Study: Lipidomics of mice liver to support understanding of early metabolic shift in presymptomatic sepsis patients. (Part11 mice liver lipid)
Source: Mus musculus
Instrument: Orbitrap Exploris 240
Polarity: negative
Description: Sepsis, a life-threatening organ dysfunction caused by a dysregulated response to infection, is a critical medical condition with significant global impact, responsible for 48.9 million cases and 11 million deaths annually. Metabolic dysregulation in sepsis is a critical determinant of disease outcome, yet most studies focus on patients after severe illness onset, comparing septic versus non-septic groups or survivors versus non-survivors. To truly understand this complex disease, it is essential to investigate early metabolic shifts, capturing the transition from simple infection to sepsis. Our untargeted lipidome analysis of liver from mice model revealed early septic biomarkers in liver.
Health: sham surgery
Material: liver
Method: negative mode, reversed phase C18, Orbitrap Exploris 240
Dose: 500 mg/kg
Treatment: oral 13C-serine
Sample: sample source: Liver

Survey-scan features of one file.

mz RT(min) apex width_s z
512.166 7.71 1.6e5 3 -
229.874 7.71 1.6e5 16 -
225.897 7.71 1.5e5 3 -
271.921 7.71 1.3e5 5 -
892.083 7.71 1.0e5 3 1
231.917 7.71 1.0e5 2 -
318.937 7.71 9.0e4 7 -
313.968 7.71 8.9e4 2 -
205.988 7.71 7.7e4 5 -
626.252 7.71 7.6e4 7 -
1192.434 7.71 6.5e4 6 -
299.919 7.71 5.8e4 15 -
1198.451 7.72 8.7e4 7 -
894.546 7.72 7.4e4 10 -
258.952 7.72 5.9e4 21 -
204.974 7.73 2.2e5 12 -
310.931 7.73 1.1e5 5 -
211.949 7.73 9.5e4 8 -
252.997 7.74 3.1e5 11 -
508.876 7.74 8.9e4 6 -
222.985 7.74 8.2e4 13 -
467.189 7.74 7.1e4 18 -
295.043 7.74 5.8e4 18 -
372.901 7.76 1.3e5 7 -
257.955 7.76 9.2e4 10 -
543.224 7.76 7.1e4 21 -
366.911 7.76 6.5e4 13 -
956.520 7.77 7.1e4 14 -
843.166 7.78 2.0e5 7 1
786.529 7.78 1.6e5 9 1
223.839 7.78 6.3e4 16 -
274.960 7.78 6.2e4 10 -
965.553 7.79 1.9e5 14 -
1095.511 7.79 7.0e4 16 -
260.932 7.79 6.3e4 18 -
959.536 7.80 3.2e5 12 -
1088.492 7.80 8.9e4 12 1
871.164 7.80 8.4e4 9 -
797.535 7.80 6.2e4 7 -
880.538 7.81 1.9e5 12 -
1027.524 7.81 1.8e5 13 1
568.088 7.81 9.2e4 7 -
982.532 7.81 7.4e4 13 -
362.874 7.81 6.7e4 30 -
932.566 7.81 6.3e4 8 -
817.160 7.81 6.1e4 10 -
1010.544 7.81 6.1e4 11 -
964.544 7.82 3.3e5 22 -
814.539 7.82 2.1e5 9 1
912.537 7.82 1.2e5 12 -
1016.494 7.82 1.0e5 4 -
942.555 7.82 8.8e4 14 1
981.531 7.82 6.4e4 12 -
962.552 7.82 6.1e4 10 1
900.482 7.83 3.0e5 10 -
879.194 7.83 1.7e5 7 1
869.166 7.83 1.2e5 9 1
999.427 7.83 1.0e5 12 1
1496.068 7.83 9.3e4 7 1
801.503 7.83 8.4e4 9 -
880.434 7.83 7.2e4 10 -
291.200 7.83 7.1e4 14 -
887.442 7.83 6.7e4 8 -
818.547 7.84 3.9e5 11 -
1026.520 7.84 3.4e5 13 -
878.590 7.84 2.9e5 10 1
1004.439 7.84 2.5e5 11 -
833.188 7.84 1.9e5 7 1
567.088 7.84 1.7e5 7 -
798.466 7.84 1.4e5 10 -
845.565 7.84 1.4e5 12 1
421.226 7.84 1.3e5 11 -
960.538 7.84 1.3e5 11 -
893.155 7.84 1.2e5 9 1
881.541 7.84 1.1e5 12 1
201.071 7.84 1.1e5 5 -
948.508 7.84 1.1e5 11 -
942.407 7.84 9.7e4 8 -
449.312 7.84 9.2e4 11 -
885.449 7.84 8.2e4 10 -
569.086 7.84 6.1e4 7 -
1478.023 7.85 3.8e5 7 1
836.474 7.85 3.3e5 9 1
872.487 7.85 2.5e5 8 1
852.492 7.85 2.1e5 10 1
858.450 7.85 2.0e5 10 1
942.470 7.85 1.8e5 10 1
920.476 7.85 1.3e5 10 1
1094.507 7.85 1.3e5 15 -
521.083 7.85 1.2e5 8 -
913.544 7.85 1.1e5 10 1
891.464 7.85 1.0e5 9 -
920.426 7.85 9.2e4 8 1
872.165 7.85 7.8e4 10 -
982.445 7.85 7.7e4 15 -
866.453 7.85 6.0e4 12 -
929.433 7.86 9.0e4 8 1
1019.498 7.86 7.5e4 10 -
1156.478 7.86 7.4e4 13 -
1087.490 7.86 6.5e4 7 -
863.163 7.86 6.0e4 7 -
796.466 7.88 3.3e5 10 1
937.456 7.88 3.3e5 10 -
998.423 7.88 2.3e5 10 -
823.480 7.88 2.1e5 10 -
883.433 7.88 1.5e5 5 -
884.438 7.88 1.4e5 7 -
997.422 7.88 1.1e5 6 -
886.442 7.88 1.0e5 7 -
504.135 7.88 9.6e4 17 -
980.522 7.88 8.4e4 8 -
925.440 7.88 6.8e4 8 -
799.468 7.88 6.4e4 9 -
881.440 7.88 6.4e4 3 -
773.533 7.89 2.3e5 9 -
890.456 7.89 1.3e5 12 -
809.504 7.89 1.2e5 10 -
1066.411 7.90 1.6e5 10 1
876.490 7.90 1.1e5 10 -
950.463 7.90 6.6e4 6 -
892.431 7.90 6.0e4 7 -
926.427 7.91 1.3e5 10 1
1005.443 7.91 1.2e5 10 -
1072.428 7.91 8.3e4 10 1
994.416 7.91 6.1e4 13 -
954.432 7.92 6.9e4 11 -
1134.398 7.93 7.9e4 12 -
348.984 7.93 7.1e4 15 -
434.871 7.98 1.4e5 10 -
294.885 7.98 1.3e5 9 -
418.894 7.98 6.5e4 13 -
1075.110 7.98 6.3e4 8 -
424.911 7.98 6.2e4 10 -
232.915 7.98 6.1e4 7 -
288.936 8.00 2.9e5 12 -
996.199 8.00 2.3e5 8 1
638.833 8.00 9.9e4 10 -
1053.093 8.00 8.2e4 3 -
1067.127 8.00 6.3e4 9 -
1093.104 8.01 2.4e5 10 1
836.581 8.01 1.8e5 8 1
225.025 8.01 1.4e5 10 -
508.876 8.01 1.4e5 7 -
378.918 8.01 1.3e5 10 -
570.846 8.01 1.2e5 9 -
1037.208 8.01 1.0e5 7 1
1080.113 8.01 9.1e4 10 -
1066.068 8.01 8.1e4 5 -
1014.228 8.01 6.4e4 5 -
456.863 8.01 6.1e4 8 -
240.059 8.02 3.1e5 9 -
1065.212 8.02 2.8e5 8 1
993.201 8.02 2.1e5 9 1
1064.224 8.02 1.9e5 9 -
980.228 8.02 1.9e5 9 -
1063.229 8.02 1.7e5 8 -
1089.184 8.02 1.6e5 7 1
1068.066 8.02 1.5e5 7 1
316.076 8.02 1.0e5 7 -
576.863 8.02 1.0e5 8 -
976.233 8.02 9.3e4 10 -
310.870 8.02 7.7e4 10 -
1013.166 8.02 7.2e4 6 1
316.887 8.02 6.6e4 7 -
554.869 8.02 6.4e4 6 -
995.130 8.02 5.9e4 8 -
957.230 8.03 3.9e5 9 -
977.231 8.03 3.9e5 10 1
995.199 8.03 3.1e5 9 -
1177.159 8.03 1.4e5 8 1
1055.095 8.03 1.4e5 7 1
1035.162 8.03 1.2e5 8 1
1113.226 8.03 1.1e5 8 -
978.441 8.03 1.0e5 12 -
953.441 8.03 9.6e4 10 -
1078.111 8.03 9.4e4 8 -
1038.130 8.03 9.2e4 7 -
997.124 8.03 9.1e4 7 1
906.450 8.03 8.3e4 5 -
996.126 8.03 7.9e4 7 -
1076.111 8.03 7.7e4 10 -
1082.396 8.03 7.4e4 5 -
430.860 8.03 6.9e4 7 -
802.512 8.03 6.0e4 5 -
241.056 8.04 2.4e5 10 -
1090.104 8.04 2.4e5 11 1
224.028 8.04 2.0e5 9 -
1098.442 8.04 1.3e5 10 -
1034.161 8.04 1.0e5 7 -
985.212 8.04 9.2e4 6 1
1115.225 8.04 8.9e4 6 -
948.494 8.04 7.9e4 5 -
982.226 8.04 7.3e4 7 -
1029.098 8.04 7.1e4 8 -
778.532 8.04 6.7e4 5 -
1028.097 8.04 6.2e4 10 -
1092.103 8.05 2.9e5 11 -
1039.130 8.05 1.5e5 6 -
1100.132 8.05 1.5e5 12 1
507.121 8.05 1.2e5 10 -
